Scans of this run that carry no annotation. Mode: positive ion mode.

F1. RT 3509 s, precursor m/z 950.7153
827.573 100
768.692 39
932.989 15
891.807 14
931.817 12
665.757 9
918.571 9
933.627 8
518.460 7
605.641 6
610.070 6
890.619 5
492.459 5
693.682 5
388.179 5
572.332 5
283.112 4
879.998 4

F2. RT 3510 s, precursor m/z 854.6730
671.437 100
795.754 74
836.858 34
796.888 32
756.673 27
808.604 21
794.945 20
769.662 19
735.320 16
799.560 11
516.236 11
835.830 11
184.212 11
809.791 9
517.286 9
513.864 9
570.339 9
692.672 7

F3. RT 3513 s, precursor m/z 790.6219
184.018 100
185.036 26
186.097 11
605.646 5
731.661 2

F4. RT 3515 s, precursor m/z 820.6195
761.617 100
183.992 64
777.628 19
679.674 14
722.575 11
552.379 7
760.634 5
635.713 5
637.572 5
697.654 4
504.335 3
802.833 2
615.633 2

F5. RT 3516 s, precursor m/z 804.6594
624.770 100
662.990 23
648.291 19
642.702 18
681.545 16
617.628 13
612.550 11
278.096 10
667.267 7
220.999 5
745.711 5

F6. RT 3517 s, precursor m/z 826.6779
767.589 100
768.556 9
184.090 8
783.223 7
811.219 7
643.680 7
809.056 6
677.872 5
807.120 4
542.360 4
771.384 4
569.462 4
185.094 3
806.213 3
752.684 3
541.355 3
294.223 3
504.328 2

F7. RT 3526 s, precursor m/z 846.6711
787.664 100
723.686 24
663.673 20
803.749 19
786.655 17
464.507 13
661.809 13
828.698 12
184.146 9
748.812 8
705.786 8
759.611 7
520.201 7
639.724 6
399.237 6
465.508 6
761.825 5
788.595 5

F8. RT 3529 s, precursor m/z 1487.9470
768.716 100
742.815 57
1469.758 52
769.847 44
1453.715 40
718.801 32
772.630 26
744.683 24
1435.157 23
743.675 22
512.314 22
683.714 21
796.593 20
742.066 19
784.496 18
443.396 17
1417.503 17
605.705 17

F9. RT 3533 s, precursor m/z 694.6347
311.276 100
309.254 75
651.597 4
511.512 3
337.341 2
677.114 2
659.026 2

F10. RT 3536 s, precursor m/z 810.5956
751.590 100
630.754 19
627.572 19
629.702 6
648.776 5
628.604 3
632.713 2
752.489 2
647.833 2

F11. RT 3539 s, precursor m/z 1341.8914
1323.893 100
811.814 18
1035.700 15
1044.715 15
1269.135 14
1285.089 13
737.304 11
1116.371 11
1283.292 10
798.436 10
958.767 10
812.592 9
632.592 9
1213.024 9
1216.149 9
794.970 8
977.675 8
1321.672 7

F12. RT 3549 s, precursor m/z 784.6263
725.562 100
604.735 21
601.698 20
622.760 17
724.607 8
660.725 6
766.649 5
620.438 4
605.761 4
440.297 4
602.676 4
686.890 3
502.334 3
650.582 3
386.875 3
486.240 3
520.453 3
500.485 2

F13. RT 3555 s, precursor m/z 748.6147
184.034 100
185.008 21
186.099 8
607.643 6
667.343 3

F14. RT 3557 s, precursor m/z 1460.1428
730.553 100
392.264 24
980.978 19
589.581 15
364.201 10
952.922 8
339.355 7
367.346 5
712.625 3

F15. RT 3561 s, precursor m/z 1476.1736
605.635 100
746.709 67
730.737 30
996.943 24
392.382 17
746.039 12
1415.158 9
1458.146 8
759.051 7
955.921 7
772.944 6
1459.261 6
604.402 5
603.493 5
744.674 5
774.687 5
606.382 5
704.702 4

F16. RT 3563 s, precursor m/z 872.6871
813.605 100
464.370 67
490.424 56
184.041 37
812.618 37
854.459 29
855.411 27
687.718 21
465.412 18
829.578 16
492.417 14
731.682 13
491.397 12
310.011 11
863.766 9
774.754 8
563.842 8
609.243 8

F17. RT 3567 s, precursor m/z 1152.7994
1134.958 100
849.724 54
768.935 54
870.709 44
544.317 34
1030.669 33
681.676 32
1122.288 31
1079.376 28
1134.293 27
1019.190 26
577.385 26
1143.801 24
987.835 23
1093.791 23
825.203 23
924.789 21
331.047 20

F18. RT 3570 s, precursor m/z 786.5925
184.072 100
503.341 25
505.268 10
726.729 6
322.292 6
576.562 3
727.441 3
755.649 3
711.380 3
359.344 3
461.383 3
463.359 2
457.253 2
522.772 2
490.282 2

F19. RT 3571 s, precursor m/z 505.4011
447.428 100
446.369 95
489.112 35
199.068 32
193.122 30
487.589 29
155.032 27
217.200 27
445.377 24
281.284 20
490.116 18
462.558 14

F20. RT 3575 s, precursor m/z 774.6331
774.631 100
184.051 29
185.128 4
731.605 3
186.108 2
756.859 1
445.232 1

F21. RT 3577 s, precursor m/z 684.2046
359.029 100
355.070 62
341.018 57
221.084 38
429.089 37
149.045 32
225.043 28
285.010 22
239.095 18
299.062 16
400.985 11
281.051 11
167.056 8
418.996 7
223.064 6
475.004 6
295.103 3
415.037 3

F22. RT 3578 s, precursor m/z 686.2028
361.026 100
359.028 99
357.068 62
149.045 60
341.018 58
360.029 58
221.084 57
343.016 55
355.070 53
431.087 49
225.043 46
356.071 34
342.018 29
239.095 27
285.010 26
429.089 22
299.061 20
430.090 17

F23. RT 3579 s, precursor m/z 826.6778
767.683 100
184.038 27
686.717 7
663.532 6
754.967 6
570.543 6
504.438 5
326.283 5
796.715 5
185.074 5
808.694 5
612.375 5
790.886 5
770.360 5
809.728 5
643.850 4
817.537 4
741.534 4

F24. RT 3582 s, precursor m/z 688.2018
361.026 100
343.016 57
357.068 56
363.024 43
149.045 43
362.027 41
359.032 35
360.030 33
431.087 30
223.081 29
225.043 29
221.084 28
227.039 26
433.086 23
344.016 22
358.068 22
341.017 21
355.070 20

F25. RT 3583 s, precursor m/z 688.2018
431.099 100
433.078 78
432.111 50
430.103 17
429.100 16
357.083 15
343.011 12
359.110 9
344.081 6
345.104 6
355.032 5
341.030 5
358.153 4
671.335 4
342.055 4
221.087 4
655.237 4
356.266 3

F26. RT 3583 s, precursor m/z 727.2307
683.583 100
668.376 87
667.489 54
434.448 38
445.329 37
503.688 37
483.347 35
606.605 23
709.025 23
444.344 20
628.797 19
624.241 16
710.697 16
443.109 14
545.369 14

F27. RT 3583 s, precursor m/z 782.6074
146.982 100
184.073 53
723.530 35
577.566 21
599.483 10
599.556 9
577.493 8
97.101 5
390.308 4
95.086 4
109.101 3
782.596 3
391.315 2
265.254 2
121.102 2
135.117 2
389.304 2

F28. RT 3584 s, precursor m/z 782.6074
723.578 100
602.704 12
599.643 11
620.695 6
724.447 5
604.812 2
684.717 2
764.742 2

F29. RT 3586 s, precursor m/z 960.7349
942.845 100
618.765 40
943.914 18
837.589 18
930.819 11
900.630 9
780.404 6
424.490 5
378.001 5
816.613 5
901.692 5
944.915 5
704.719 4
636.718 4
356.270 4
861.721 4
769.526 3
797.779 3

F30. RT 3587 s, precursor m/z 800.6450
183.974 100
184.971 22
741.533 12
186.042 7
757.534 7
782.742 4
462.317 4
560.451 2
593.995 2
659.536 2

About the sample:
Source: Homo sapiens
Mass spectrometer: LTQ Orbitrap Velos
Strain: Calu-3
Treatment: mock infection
Time: 0 h
Material: cultured lung cells, lipid extract
Extract: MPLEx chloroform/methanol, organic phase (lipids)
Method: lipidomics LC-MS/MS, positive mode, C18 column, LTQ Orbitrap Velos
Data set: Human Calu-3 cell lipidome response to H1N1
